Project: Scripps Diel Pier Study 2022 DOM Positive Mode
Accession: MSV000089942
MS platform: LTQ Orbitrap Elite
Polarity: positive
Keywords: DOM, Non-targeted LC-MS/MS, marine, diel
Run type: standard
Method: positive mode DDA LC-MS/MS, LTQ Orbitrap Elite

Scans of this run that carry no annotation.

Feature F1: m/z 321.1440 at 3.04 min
|m/z|relative abundance [%]|
|:---|:---|
|178.110|1|
|245.129|1|
|261.125|1|
|271.107|7|
|277.154|6|
|289.117|3|
|303.133|16|
|321.147|100|

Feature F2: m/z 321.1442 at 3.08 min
|m/z|relative abundance [%]|
|:---|:---|
|178.111|1|
|245.128|1|
|261.123|1|
|271.107|5|
|275.139|1|
|277.154|4|
|289.118|3|
|303.133|15|
|303.170|1|
|321.147|100|

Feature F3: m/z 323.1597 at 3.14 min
|m/z|relative abundance [%]|
|:---|:---|
|177.101|1|
|188.083|1|
|205.097|1|
|237.123|16|
|249.123|1|
|261.159|3|
|263.106|1|
|263.139|1|
|273.123|2|
|277.121|2|
|277.156|1|
|287.139|3|
|291.099|3|
|291.134|5|
|305.114|7|
|305.149|16|
|306.134|1|
|323.161|100|

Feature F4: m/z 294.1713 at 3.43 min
|m/z|relative abundance [%]|
|:---|:---|
|93.069|1|
|124.075|2|
|262.107|12|
|276.159|1|
|294.170|100|

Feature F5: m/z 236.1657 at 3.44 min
|m/z|relative abundance [%]|
|:---|:---|
|105.069|1|
|218.153|6|
|219.156|1|
|236.164|100|

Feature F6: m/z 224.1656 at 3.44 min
|m/z|relative abundance [%]|
|:---|:---|
|164.143|2|
|192.138|2|
|224.163|100|

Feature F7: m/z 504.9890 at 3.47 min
|m/z|relative abundance [%]|
|:---|:---|
|56.028|36|
|69.003|19|
|122.985|20|
|141.004|21|
|168.933|20|
|187.060|19|
|286.811|19|
|289.118|19|
|355.116|19|
|355.212|100|
|383.059|20|
|385.161|21|
|432.458|20|
|463.202|21|
|468.183|20|
|487.222|42|
|497.910|17|

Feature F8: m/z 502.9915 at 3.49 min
|m/z|relative abundance [%]|
|:---|:---|
|55.911|41|
|55.915|41|
|101.036|43|
|101.059|45|
|107.053|37|
|126.938|38|
|130.086|42|
|131.894|41|
|153.933|38|
|165.102|39|
|199.072|38|
|276.194|41|
|328.187|68|
|466.225|43|
|470.197|76|
|484.209|100|

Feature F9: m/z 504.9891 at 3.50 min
|m/z|relative abundance [%]|
|:---|:---|
|56.028|26|
|67.070|12|
|99.015|13|
|148.196|13|
|180.207|12|
|229.759|12|
|250.918|13|
|270.736|12|
|313.066|17|
|315.241|19|
|334.763|13|
|355.211|100|
|375.896|13|
|388.176|13|
|429.080|13|
|472.168|12|
|478.041|12|
|486.183|28|

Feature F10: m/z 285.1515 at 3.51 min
|m/z|relative abundance [%]|
|:---|:---|
|119.084|2|
|178.180|1|
|195.136|3|
|214.158|1|
|225.130|6|
|239.274|1|
|274.996|1|
|285.150|100|

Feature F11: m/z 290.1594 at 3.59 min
|m/z|relative abundance [%]|
|:---|:---|
|289.100|1|
|289.155|3|
|289.194|1|
|290.015|15|
|290.100|7|
|290.141|13|
|290.177|79|
|290.209|100|

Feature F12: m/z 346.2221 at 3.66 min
|m/z|relative abundance [%]|
|:---|:---|
|102.054|13|
|120.065|12|
|124.075|1|
|147.116|1|
|159.117|1|
|189.127|1|
|203.144|1|
|207.139|1|
|217.158|1|
|245.153|2|
|263.163|2|
|275.163|1|
|284.221|2|
|292.191|1|
|302.234|1|
|310.200|2|
|328.211|18|
|346.224|100|

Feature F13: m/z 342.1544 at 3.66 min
|m/z|relative abundance [%]|
|:---|:---|
|70.058|14|
|134.885|16|
|150.809|15|
|160.129|17|
|182.153|35|
|212.128|17|
|250.129|31|
|292.691|24|
|314.106|17|
|324.165|100|
|324.252|15|

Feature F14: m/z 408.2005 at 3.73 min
|m/z|relative abundance [%]|
|:---|:---|
|72.081|2|
|89.108|1|
|97.077|1|
|114.102|27|
|131.129|1|
|182.021|3|
|244.212|1|
|250.083|31|
|278.079|2|
|300.202|1|
|320.184|2|
|340.197|2|
|348.166|1|
|349.151|2|
|366.178|3|
|391.173|1|
|408.197|100|

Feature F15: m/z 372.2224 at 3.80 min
|m/z|relative abundance [%]|
|:---|:---|
|56.020|1|
|83.002|1|
|143.818|1|
|145.998|1|
|152.036|1|
|177.122|1|
|218.903|1|
|242.191|1|
|298.166|1|
|316.228|1|
|355.264|1|
|372.218|100|

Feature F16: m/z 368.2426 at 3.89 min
|m/z|relative abundance [%]|
|:---|:---|
|140.106|10|
|350.231|3|
|368.242|100|

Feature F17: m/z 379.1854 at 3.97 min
|m/z|relative abundance [%]|
|:---|:---|
|315.131|1|
|347.159|57|
|379.186|100|

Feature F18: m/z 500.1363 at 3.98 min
|m/z|relative abundance [%]|
|:---|:---|
|72.080|3|
|114.102|23|
|186.134|22|
|187.143|3|
|199.155|100|
|213.170|9|
|228.162|3|
|228.194|19|
|242.196|3|
|243.180|4|
|260.183|13|
|273.956|3|
|300.201|2|
|340.197|7|
|342.018|40|
|344.192|5|
|500.135|37|

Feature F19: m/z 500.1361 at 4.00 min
|m/z|relative abundance [%]|
|:---|:---|
|72.080|4|
|114.102|23|
|186.134|23|
|187.143|3|
|199.155|100|
|213.170|8|
|228.159|3|
|228.194|21|
|242.197|3|
|243.181|5|
|244.212|2|
|260.183|13|
|273.957|5|
|340.195|5|
|342.018|38|
|344.194|5|
|372.225|2|
|482.229|4|

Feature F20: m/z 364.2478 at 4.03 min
|m/z|relative abundance [%]|
|:---|:---|
|124.075|3|
|141.090|2|
|206.154|3|
|290.175|3|
|320.223|1|
|364.250|100|

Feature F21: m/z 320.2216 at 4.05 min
|m/z|relative abundance [%]|
|:---|:---|
|110.096|1|
|136.112|1|
|152.106|1|
|242.190|2|
|260.200|7|
|278.211|10|
|288.124|2|
|302.210|3|
|320.223|100|

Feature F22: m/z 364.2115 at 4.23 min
|m/z|relative abundance [%]|
|:---|:---|
|124.075|2|
|290.174|2|
|364.213|100|

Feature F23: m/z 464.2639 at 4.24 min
|m/z|relative abundance [%]|
|:---|:---|
|85.027|34|
|97.868|30|
|137.105|39|
|185.041|31|
|187.176|32|
|277.262|32|
|446.254|100|
|454.432|37|

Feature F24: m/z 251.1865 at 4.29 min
|m/z|relative abundance [%]|
|:---|:---|
|191.070|30|
|195.029|41|
|195.080|27|
|195.116|32|
|205.086|30|
|209.080|52|
|209.097|27|
|223.075|61|
|223.113|100|
|233.045|54|
|236.084|33|
|236.119|36|

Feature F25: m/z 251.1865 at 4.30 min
|m/z|relative abundance [%]|
|:---|:---|
|59.049|33|
|117.091|22|
|151.040|20|
|152.033|13|
|163.075|29|
|181.100|16|
|191.071|30|
|195.118|25|
|205.087|19|
|209.081|100|
|209.097|21|
|223.074|45|
|223.112|62|
|233.045|22|
|233.082|48|
|234.076|46|
|236.083|18|
|236.119|18|

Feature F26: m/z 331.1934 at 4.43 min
|m/z|relative abundance [%]|
|:---|:---|
|81.070|34|
|93.070|34|
|121.100|31|
|123.117|54|
|129.073|51|
|133.006|31|
|169.086|43|
|173.133|100|
|181.086|45|
|182.792|35|
|187.149|57|
|195.102|56|
|234.151|31|
|271.109|33|
|275.021|54|
|301.056|34|
|313.187|35|
|316.020|41|

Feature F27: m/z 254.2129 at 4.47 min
|m/z|relative abundance [%]|
|:---|:---|
|84.080|1|
|158.014|1|
|172.030|1|
|182.015|2|
|254.211|100|

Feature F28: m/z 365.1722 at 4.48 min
|m/z|relative abundance [%]|
|:---|:---|
|60.964|23|
|91.922|21|
|141.837|22|
|163.208|24|
|202.784|21|
|242.274|20|
|311.256|22|
|319.166|26|
|323.097|26|
|323.126|37|
|333.108|43|
|333.144|100|
|333.182|34|
|337.147|38|
|347.158|78|
|347.199|37|

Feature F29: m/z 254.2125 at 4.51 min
|m/z|relative abundance [%]|
|:---|:---|
|84.080|1|
|172.030|1|
|182.015|3|
|254.211|100|

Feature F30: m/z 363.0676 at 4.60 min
|m/z|relative abundance [%]|
|:---|:---|
|67.023|15|
|85.937|12|
|91.088|13|
|102.996|12|
|109.869|15|
|142.859|14|
|184.053|14|
|289.117|17|
|289.153|37|
|294.676|13|
|303.135|26|
|303.170|13|
|331.127|46|
|331.166|100|
|345.183|26|
|345.220|21|
|348.085|17|

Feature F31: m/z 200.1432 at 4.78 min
|m/z|relative abundance [%]|
|:---|:---|
|177.070|1|
|200.143|100|

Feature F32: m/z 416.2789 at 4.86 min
|m/z|relative abundance [%]|
|:---|:---|
|105.907|2|
|138.127|5|
|164.144|3|
|165.064|3|
|177.150|3|
|178.158|5|
|190.158|16|
|246.220|4|
|259.133|4|
|274.216|45|
|352.265|2|
|370.169|2|
|370.274|6|
|372.291|3|
|380.257|10|
|384.219|3|
|398.226|3|
|398.268|100|

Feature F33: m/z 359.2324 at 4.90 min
|m/z|relative abundance [%]|
|:---|:---|
|96.080|2|
|107.085|3|
|133.101|2|
|135.080|5|
|136.112|4|
|149.096|3|
|160.112|2|
|161.096|4|
|164.107|4|
|178.123|2|
|196.133|2|
|205.133|15|
|223.144|2|
|248.167|1|
|312.194|2|
|341.220|4|
|342.208|3|
|359.236|100|

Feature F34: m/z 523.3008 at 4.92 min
|m/z|relative abundance [%]|
|:---|:---|
|114.091|3|
|196.132|3|
|318.243|3|
|326.247|3|
|336.253|3|
|345.253|3|
|387.263|3|
|405.273|9|
|406.256|2|
|423.284|21|
|429.273|2|
|447.283|3|
|455.252|2|
|473.263|28|
|487.279|3|
|491.273|9|
|505.288|16|
|523.303|100|

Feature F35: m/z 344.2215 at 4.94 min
|m/z|relative abundance [%]|
|:---|:---|
|229.181|1|
|298.217|1|
|344.221|100|

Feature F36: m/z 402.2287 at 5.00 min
|m/z|relative abundance [%]|
|:---|:---|
|268.170|48|
|286.179|100|
|342.139|22|
|356.153|31|
|366.208|35|
|384.218|48|

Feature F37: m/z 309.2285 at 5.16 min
|m/z|relative abundance [%]|
|:---|:---|
|182.154|55|
|225.091|63|
|231.101|41|
|249.092|75|
|249.127|75|
|260.862|38|
|263.145|59|
|265.124|61|
|267.103|67|
|267.139|62|
|277.121|79|
|277.156|69|
|281.095|43|
|281.120|100|
|281.153|83|
|291.104|55|
|291.137|63|
|304.057|39|

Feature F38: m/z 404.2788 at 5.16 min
|m/z|relative abundance [%]|
|:---|:---|
|153.077|1|
|163.134|1|
|344.225|1|
|372.146|1|
|386.196|1|
|386.269|1|
|404.279|100|

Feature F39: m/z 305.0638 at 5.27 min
|m/z|relative abundance [%]|
|:---|:---|
|161.130|26|
|203.107|15|
|217.121|18|
|230.117|15|
|231.102|23|
|245.118|27|
|249.127|17|
|257.207|17|
|259.132|19|
|263.106|18|
|264.231|63|
|273.123|100|
|277.122|31|
|277.158|18|
|278.211|33|
|287.102|16|
|287.135|15|
|296.196|34|

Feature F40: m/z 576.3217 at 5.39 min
|m/z|relative abundance [%]|
|:---|:---|
|61.941|4|
|69.052|4|
|84.941|4|
|85.952|4|
|89.127|4|
|117.054|69|
|161.080|9|
|169.140|4|
|178.084|4|
|182.151|6|
|187.042|4|
|189.881|4|
|207.978|4|
|288.699|4|
|289.120|10|
|290.943|4|
|558.246|13|
|576.324|100|

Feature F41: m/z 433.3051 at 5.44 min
|m/z|relative abundance [%]|
|:---|:---|
|81.033|12|
|85.939|7|
|141.054|95|
|151.038|20|
|164.106|30|
|183.064|22|
|215.092|13|
|219.112|47|
|249.086|7|
|339.158|8|
|353.156|7|
|358.358|7|
|373.132|10|
|397.161|23|
|397.285|20|
|407.407|7|
|415.188|11|
|415.294|100|

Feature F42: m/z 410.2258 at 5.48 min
|m/z|relative abundance [%]|
|:---|:---|
|154.086|1|
|164.106|1|
|208.132|1|
|310.173|1|
|372.252|2|
|373.255|1|
|410.230|100|

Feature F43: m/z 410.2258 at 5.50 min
|m/z|relative abundance [%]|
|:---|:---|
|138.126|1|
|154.086|1|
|164.107|1|
|196.133|1|
|208.133|1|
|310.175|1|
|348.291|1|
|350.268|1|
|372.251|2|
|380.215|1|
|392.278|2|
|410.228|100|

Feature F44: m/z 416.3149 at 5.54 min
|m/z|relative abundance [%]|
|:---|:---|
|186.127|3|
|212.143|1|
|214.159|1|
|215.167|1|
|226.158|2|
|380.296|1|
|398.303|2|
|410.219|1|
|416.317|100|

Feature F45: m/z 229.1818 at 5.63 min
|m/z|relative abundance [%]|
|:---|:---|
|201.150|1|
|214.158|14|
|229.181|100|

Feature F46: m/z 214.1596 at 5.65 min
|m/z|relative abundance [%]|
|:---|:---|
|211.053|1|
|214.158|100|

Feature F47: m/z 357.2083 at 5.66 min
|m/z|relative abundance [%]|
|:---|:---|
|73.931|42|
|93.069|100|
|117.081|48|
|199.147|89|
|200.189|48|
|234.099|47|
|252.294|48|
|311.980|60|
|316.194|55|
|339.270|56|
|345.066|51|

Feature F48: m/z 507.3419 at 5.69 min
|m/z|relative abundance [%]|
|:---|:---|
|110.096|2|
|114.090|3|
|130.085|3|
|172.096|4|
|178.122|4|
|180.137|2|
|196.132|4|
|214.141|2|
|250.180|2|
|268.190|2|
|318.243|3|
|336.252|4|
|412.282|3|
|430.293|6|
|448.304|3|
|471.320|5|
|489.331|22|
|507.345|100|

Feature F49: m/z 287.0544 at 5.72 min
|m/z|relative abundance [%]|
|:---|:---|
|286.071|4|
|286.099|2|
|286.132|2|
|286.181|4|
|286.217|10|
|286.997|1|
|287.014|3|
|287.026|2|
|287.056|100|
|287.085|44|
|287.142|9|
|287.176|2|
|287.216|3|

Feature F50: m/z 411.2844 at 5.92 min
|m/z|relative abundance [%]|
|:---|:---|
|375.266|1|
|393.273|18|
|411.287|100|

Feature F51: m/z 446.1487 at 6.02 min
|m/z|relative abundance [%]|
|:---|:---|
|320.141|2|
|340.128|7|
|374.199|2|
|376.105|10|
|404.163|3|
|410.125|2|
|410.171|95|
|446.145|100|

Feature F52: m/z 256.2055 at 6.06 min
|m/z|relative abundance [%]|
|:---|:---|
|160.030|1|
|184.030|1|
|188.025|1|
|196.030|1|
|208.030|2|
|212.025|2|
|220.030|1|
|226.041|2|
|236.025|2|
|240.020|1|
|256.205|100|

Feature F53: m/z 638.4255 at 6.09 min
|m/z|relative abundance [%]|
|:---|:---|
|70.935|4|
|140.106|100|
|546.381|3|
|588.393|3|
|606.398|45|
|620.414|6|
|638.430|73|

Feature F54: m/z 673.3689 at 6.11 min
|m/z|relative abundance [%]|
|:---|:---|
|55.902|1|
|65.912|1|
|76.908|1|
|121.885|1|
|176.106|20|
|185.061|1|
|200.980|1|
|201.875|1|
|206.118|5|
|230.141|1|
|234.114|4|
|330.236|4|
|513.197|1|
|585.350|28|
|643.739|1|
|673.366|100|

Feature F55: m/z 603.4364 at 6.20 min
|m/z|relative abundance [%]|
|:---|:---|
|65.047|2|
|67.040|1|
|67.048|6|
|114.091|1|
|196.133|1|
|264.231|13|
|318.245|1|
|336.254|2|
|485.343|2|
|503.343|2|
|526.393|1|
|553.327|4|
|567.414|4|
|585.352|3|
|585.425|42|
|603.438|100|

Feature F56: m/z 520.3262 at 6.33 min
|m/z|relative abundance [%]|
|:---|:---|
|110.096|100|
|422.311|3|
|520.326|57|

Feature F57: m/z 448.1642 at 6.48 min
|m/z|relative abundance [%]|
|:---|:---|
|82.062|3|
|82.067|3|
|126.094|5|
|148.115|5|
|166.125|6|
|183.120|3|
|268.168|2|
|304.144|3|
|322.155|4|
|358.201|3|
|376.212|5|
|394.177|16|
|412.187|100|
|429.311|2|
|430.153|5|
|448.163|49|

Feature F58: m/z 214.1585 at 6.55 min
|m/z|relative abundance [%]|
|:---|:---|
|213.069|19|
|213.146|4|
|214.075|21|
|214.121|1|
|214.133|2|
|214.158|100|
|214.184|1|

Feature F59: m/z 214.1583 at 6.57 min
|m/z|relative abundance [%]|
|:---|:---|
|214.076|2|
|214.122|1|
|214.133|1|
|214.159|100|
|214.195|1|

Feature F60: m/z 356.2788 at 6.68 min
|m/z|relative abundance [%]|
|:---|:---|
|58.065|10|
|81.070|1|
|84.080|1|
|89.068|1|
|123.116|13|
|140.143|11|
|217.142|3|
|356.280|100|

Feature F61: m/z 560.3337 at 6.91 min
|m/z|relative abundance [%]|
|:---|:---|
|156.097|2|
|486.297|7|
|523.351|4|
|524.302|2|
|541.362|100|
|541.419|2|
|542.371|33|
|543.379|5|

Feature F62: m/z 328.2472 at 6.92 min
|m/z|relative abundance [%]|
|:---|:---|
|95.085|5|
|104.070|7|
|123.080|11|
|140.106|25|
|141.090|27|
|158.117|100|
|176.127|50|
|211.096|5|
|268.101|4|
|286.133|4|
|297.183|8|
|300.161|4|
|308.139|11|
|309.219|8|
|309.720|8|
|310.238|5|
|311.221|15|
|328.249|88|

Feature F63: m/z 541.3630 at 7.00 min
|m/z|relative abundance [%]|
|:---|:---|
|58.060|8|
|64.070|9|
|69.910|9|
|115.978|8|
|123.144|9|
|150.003|11|
|185.038|10|
|225.973|9|
|296.123|10|
|304.251|9|
|498.755|9|
|523.360|11|
|525.359|100|
|541.360|48|

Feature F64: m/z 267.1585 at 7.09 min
|m/z|relative abundance [%]|
|:---|:---|
|97.064|10|
|129.090|8|
|139.075|4|
|151.075|2|
|151.111|3|
|157.085|3|
|189.127|5|
|193.088|2|
|193.122|21|
|207.101|6|
|207.137|72|
|217.121|24|
|225.128|2|
|235.102|4|
|235.132|100|
|239.106|3|
|239.142|3|
|267.156|60|

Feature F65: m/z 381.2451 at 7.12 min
|m/z|relative abundance [%]|
|:---|:---|
|64.922|57|
|100.125|79|
|150.969|59|
|183.075|62|
|197.251|60|
|223.016|62|
|304.378|66|
|333.831|100|

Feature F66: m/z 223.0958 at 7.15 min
|m/z|relative abundance [%]|
|:---|:---|
|165.069|5|
|169.064|7|
|179.049|8|
|187.054|11|
|189.069|15|
|193.064|27|
|198.045|8|
|199.052|7|
|203.049|48|
|211.054|18|
|213.070|10|
|217.064|100|
|221.059|7|

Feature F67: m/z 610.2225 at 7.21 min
|m/z|relative abundance [%]|
|:---|:---|
|96.081|3|
|119.086|3|
|133.064|2|
|133.101|2|
|138.091|2|
|144.101|3|
|150.091|4|
|161.096|3|
|178.122|2|
|236.149|6|
|450.303|2|
|464.299|26|
|482.309|100|

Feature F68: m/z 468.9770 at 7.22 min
|m/z|relative abundance [%]|
|:---|:---|
|169.013|6|
|174.067|12|
|175.075|5|
|176.078|1|
|186.015|2|
|300.971|1|
|324.062|1|
|326.950|1|
|342.072|1|
|468.977|100|

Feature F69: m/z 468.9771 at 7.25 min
|m/z|relative abundance [%]|
|:---|:---|
|169.013|5|
|170.016|1|
|174.067|11|
|175.074|4|
|176.078|1|
|186.015|2|
|300.971|1|
|326.951|1|
|342.072|1|
|467.324|1|
|468.976|100|

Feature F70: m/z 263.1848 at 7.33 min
|m/z|relative abundance [%]|
|:---|:---|
|235.113|100|

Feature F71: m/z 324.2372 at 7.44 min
|m/z|relative abundance [%]|
|:---|:---|
|86.866|14|
|141.863|15|
|157.122|100|
|250.147|15|
|275.091|14|
|287.996|51|
|292.156|19|
|296.135|24|
|306.243|22|

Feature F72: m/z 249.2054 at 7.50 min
|m/z|relative abundance [%]|
|:---|:---|
|161.096|20|
|175.076|17|
|175.112|22|
|189.090|59|
|189.128|24|
|193.103|19|
|207.117|15|
|217.087|24|
|219.082|15|
|221.095|48|
|221.134|35|
|224.063|18|
|229.064|93|
|231.137|12|
|234.104|39|
|243.080|100|

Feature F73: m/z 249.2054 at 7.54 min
|m/z|relative abundance [%]|
|:---|:---|
|161.096|23|
|175.111|18|
|189.090|23|
|189.127|34|
|193.101|29|
|207.117|25|
|217.086|18|
|217.122|15|
|219.080|14|
|221.094|38|
|221.132|33|
|224.062|18|
|229.064|100|
|234.104|36|
|234.140|23|
|243.080|86|

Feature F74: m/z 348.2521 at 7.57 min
|m/z|relative abundance [%]|
|:---|:---|
|91.054|41|
|256.263|100|
